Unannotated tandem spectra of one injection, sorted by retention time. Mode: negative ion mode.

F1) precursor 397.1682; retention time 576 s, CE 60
msms = [(99.924, 100), (115.919, 22), (116.927, 94)]

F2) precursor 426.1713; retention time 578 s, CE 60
msms = [(98.124, 6), (99.924, 100), (150.100, 7), (216.097, 7), (252.845, 7), (379.727, 6)]

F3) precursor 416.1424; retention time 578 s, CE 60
msms = [(99.924, 100), (118.898, 42), (120.107, 6), (176.973, 7), (213.766, 8), (260.065, 8), (314.039, 8)]

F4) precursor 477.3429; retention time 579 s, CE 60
msms = [(96.958, 100), (175.944, 23), (192.216, 26), (229.030, 24), (241.994, 26), (243.030, 25), (274.031, 29), (385.012, 26), (397.885, 24)]

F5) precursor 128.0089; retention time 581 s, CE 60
msms = [(60.553, 18), (92.342, 100), (121.487, 18)]

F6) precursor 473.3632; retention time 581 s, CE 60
msms = [(61.987, 69), (99.924, 100), (110.062, 64), (203.130, 77)]

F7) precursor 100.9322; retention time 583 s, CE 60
msms = [(99.924, 100), (100.924, 9), (100.932, 7), (100.959, 2)]

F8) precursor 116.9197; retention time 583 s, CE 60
msms = [(99.924, 100), (100.924, 13)]

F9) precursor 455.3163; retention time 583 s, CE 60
msms = [(57.033, 65), (83.049, 15), (198.881, 14), (208.909, 14), (274.152, 15), (379.883, 14), (420.340, 15), (423.686, 16), (437.307, 26), (455.315, 100)]

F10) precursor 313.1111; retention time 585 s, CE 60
msms = [(54.565, 15), (56.445, 16), (56.644, 17), (56.703, 16), (58.300, 16), (64.519, 18), (67.312, 17), (80.793, 20), (82.385, 19), (99.924, 99), (103.376, 19), (116.927, 100), (121.390, 18), (302.542, 24)]

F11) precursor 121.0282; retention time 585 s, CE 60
msms = [(57.345, 22), (58.730, 26), (61.987, 54), (81.819, 25), (92.341, 100), (121.028, 33)]

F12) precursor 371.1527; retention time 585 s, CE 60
msms = [(79.956, 7), (99.924, 100), (100.924, 6), (115.919, 21), (116.927, 83), (262.140, 4)]

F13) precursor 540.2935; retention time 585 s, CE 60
msms = [(61.987, 100), (99.924, 5), (143.148, 4), (163.028, 4), (170.979, 5), (200.778, 5), (322.216, 4), (416.742, 5)]

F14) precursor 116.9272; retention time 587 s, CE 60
msms = [(99.924, 100), (100.924, 14), (116.927, 12)]

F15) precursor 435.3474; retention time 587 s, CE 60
msms = [(61.987, 100), (81.033, 71), (122.036, 73), (316.725, 62), (391.075, 78)]

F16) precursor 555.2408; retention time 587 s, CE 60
msms = [(61.987, 11), (99.924, 90), (100.932, 14), (115.919, 53), (116.927, 100), (126.856, 8), (217.044, 9), (254.744, 8), (294.963, 9), (406.280, 9), (523.794, 9)]

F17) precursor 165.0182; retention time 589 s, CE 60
msms = [(54.031, 15), (56.035, 17), (61.987, 100), (81.018, 17), (89.924, 29)]

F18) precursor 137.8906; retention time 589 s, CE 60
msms = [(93.033, 48), (99.924, 100), (100.924, 30), (101.923, 9)]

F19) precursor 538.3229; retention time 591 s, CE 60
msms = [(61.987, 100), (447.921, 4), (490.981, 4), (494.592, 4)]

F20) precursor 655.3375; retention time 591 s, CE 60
msms = [(61.987, 100), (92.339, 6), (92.345, 6)]

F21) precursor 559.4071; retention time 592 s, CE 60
msms = [(61.987, 100), (92.342, 25), (137.523, 4), (235.347, 4), (410.102, 4)]

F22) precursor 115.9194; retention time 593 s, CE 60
msms = [(99.924, 100), (100.924, 5), (115.919, 15)]

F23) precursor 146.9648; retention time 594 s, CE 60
msms = [(61.987, 100)]

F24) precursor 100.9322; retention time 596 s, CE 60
msms = [(99.924, 100), (100.924, 10), (100.932, 6), (100.959, 2)]

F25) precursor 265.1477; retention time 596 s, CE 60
msms = [(79.956, 20), (95.951, 5), (96.959, 100), (99.924, 5)]

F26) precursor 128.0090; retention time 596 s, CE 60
msms = [(64.362, 98), (68.076, 100), (75.085, 96), (107.411, 98)]

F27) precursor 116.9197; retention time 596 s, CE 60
msms = [(99.924, 100), (100.924, 14)]

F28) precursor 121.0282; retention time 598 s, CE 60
msms = [(50.383, 22), (50.453, 24), (52.357, 23), (59.150, 26), (61.308, 29), (61.987, 100), (66.536, 24), (79.823, 31), (86.421, 28), (87.113, 42), (115.697, 29)]

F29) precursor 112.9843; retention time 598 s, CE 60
msms = [(92.343, 13), (97.930, 100)]

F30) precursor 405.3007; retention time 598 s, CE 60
msms = [(56.054, 20), (67.993, 21), (75.877, 26), (78.041, 29), (81.033, 44), (99.924, 36), (122.036, 36), (181.790, 29), (387.291, 29), (405.300, 100)]

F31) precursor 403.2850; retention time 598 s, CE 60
msms = [(107.948, 7), (121.064, 64), (136.051, 13), (149.060, 100), (288.879, 7)]

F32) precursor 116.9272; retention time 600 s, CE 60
msms = [(99.924, 100), (100.924, 14), (116.927, 12)]

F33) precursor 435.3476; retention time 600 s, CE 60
msms = [(62.004, 59), (81.033, 100), (82.063, 57), (287.081, 69), (306.286, 73), (427.847, 74)]

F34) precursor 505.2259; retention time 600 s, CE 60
msms = [(99.924, 100), (115.919, 24), (116.927, 75), (262.956, 8), (345.197, 5), (430.268, 7)]

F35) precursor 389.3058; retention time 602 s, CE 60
msms = [(178.174, 87), (272.028, 100), (324.771, 92), (342.712, 92)]

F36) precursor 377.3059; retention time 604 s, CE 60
msms = [(51.913, 77), (58.888, 78), (81.033, 100), (99.925, 92), (170.146, 85), (318.800, 89), (320.207, 94)]

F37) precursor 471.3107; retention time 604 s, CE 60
msms = [(98.055, 47), (99.924, 100), (318.886, 55), (374.994, 52)]

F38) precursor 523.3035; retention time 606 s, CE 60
msms = [(55.989, 62), (174.894, 84), (238.869, 71), (311.785, 78), (330.980, 100), (521.094, 84)]

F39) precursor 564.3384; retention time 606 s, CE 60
msms = [(61.987, 100)]

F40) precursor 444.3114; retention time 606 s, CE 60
msms = [(50.754, 72), (54.474, 59), (61.987, 62), (66.243, 62), (98.054, 69), (111.231, 64), (151.793, 70), (186.440, 72), (299.514, 75), (380.731, 100)]

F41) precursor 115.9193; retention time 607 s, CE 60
msms = [(99.924, 100), (100.924, 6), (115.919, 15)]

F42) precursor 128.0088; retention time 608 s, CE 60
msms = [(55.986, 80), (56.236, 71), (59.532, 73), (64.118, 100), (89.760, 98), (112.977, 82)]

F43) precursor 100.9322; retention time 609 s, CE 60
msms = [(99.924, 100), (100.924, 9), (100.932, 6), (100.959, 2)]

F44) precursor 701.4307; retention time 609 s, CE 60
msms = [(52.313, 24), (68.240, 23), (69.892, 23), (75.601, 24), (90.693, 23), (92.339, 51), (92.345, 100), (121.603, 24), (133.026, 26), (177.732, 25), (334.520, 26)]

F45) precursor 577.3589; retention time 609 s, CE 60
msms = [(54.066, 70), (66.082, 80), (121.875, 94), (149.989, 100), (303.201, 79), (373.666, 95), (401.066, 90), (521.114, 88)]

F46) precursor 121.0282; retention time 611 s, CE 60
msms = [(51.631, 12), (57.235, 14), (58.428, 14), (61.987, 100), (64.616, 13), (77.995, 13), (78.890, 13), (92.343, 78), (117.170, 15)]

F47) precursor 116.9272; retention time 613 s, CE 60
msms = [(99.924, 100), (100.924, 13), (116.927, 12)]

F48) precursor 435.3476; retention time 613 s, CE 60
msms = [(74.773, 26), (92.340, 100), (93.518, 28), (160.085, 25), (160.576, 25), (186.097, 25), (387.958, 26)]

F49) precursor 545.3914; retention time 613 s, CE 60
msms = [(61.987, 100)]

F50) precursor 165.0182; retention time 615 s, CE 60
msms = [(56.858, 19), (61.987, 30), (66.953, 18), (76.310, 22), (81.257, 21), (92.344, 100), (121.028, 27), (134.736, 23)]

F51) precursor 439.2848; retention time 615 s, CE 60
msms = [(78.957, 21), (99.924, 54), (100.932, 23), (109.992, 25), (115.919, 100), (121.064, 34), (149.060, 96), (222.240, 25), (402.441, 26), (403.936, 22)]

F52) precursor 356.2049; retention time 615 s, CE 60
msms = [(61.987, 100), (99.924, 19)]

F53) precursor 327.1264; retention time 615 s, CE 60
msms = [(99.924, 100), (115.919, 15), (116.927, 82), (117.926, 4)]

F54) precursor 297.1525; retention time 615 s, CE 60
msms = [(79.956, 30), (119.049, 67), (183.011, 100), (184.014, 6)]

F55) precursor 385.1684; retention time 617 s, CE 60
msms = [(99.924, 89), (100.925, 7), (115.919, 15), (116.927, 100)]

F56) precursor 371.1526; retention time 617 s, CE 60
msms = [(51.018, 5), (61.987, 100), (99.924, 26), (100.932, 13), (115.919, 60), (264.051, 7)]

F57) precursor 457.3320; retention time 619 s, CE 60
msms = [(53.624, 14), (53.672, 13), (72.504, 18), (77.765, 14), (92.344, 100), (116.259, 19), (141.643, 20), (158.374, 17), (172.457, 18), (173.818, 17), (358.313, 18), (388.510, 17)]

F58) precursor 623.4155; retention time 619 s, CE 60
msms = [(59.012, 70), (71.012, 82), (75.007, 70), (82.033, 65), (84.121, 68), (138.051, 69), (162.840, 70), (163.075, 100), (252.210, 71), (334.783, 76), (482.216, 89)]

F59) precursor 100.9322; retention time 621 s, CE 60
msms = [(99.924, 100), (100.924, 9), (100.932, 6), (100.959, 1)]

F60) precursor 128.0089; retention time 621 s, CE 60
msms = [(50.874, 44), (52.197, 35), (54.867, 38), (63.264, 38), (82.647, 39), (84.168, 39), (88.312, 42), (92.341, 100), (92.346, 50), (119.651, 41), (122.146, 39), (124.725, 42)]

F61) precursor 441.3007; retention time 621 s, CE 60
msms = [(96.959, 5), (121.064, 41), (136.051, 15), (149.060, 100), (441.300, 10)]

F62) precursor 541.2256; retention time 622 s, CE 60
msms = [(99.924, 100), (100.925, 5), (115.919, 15), (116.927, 15)]

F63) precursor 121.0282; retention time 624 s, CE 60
msms = [(61.987, 100), (62.480, 10), (69.916, 10), (80.685, 11), (92.344, 52), (109.087, 9)]

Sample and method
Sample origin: Rattus norvegicus
Instrument: Thermo Q Exactive Orbitrap
Run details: health: CCl4-induced liver fibrosis; treatment: Rhododendron molle extract; time: 2 weeks; material: feces; dose: 0.315 g/kg body weight; chromatography: Reversed phase; ACQUITY UPLC HSS T3 (100 x 2.1mm, 1.8um)
Project: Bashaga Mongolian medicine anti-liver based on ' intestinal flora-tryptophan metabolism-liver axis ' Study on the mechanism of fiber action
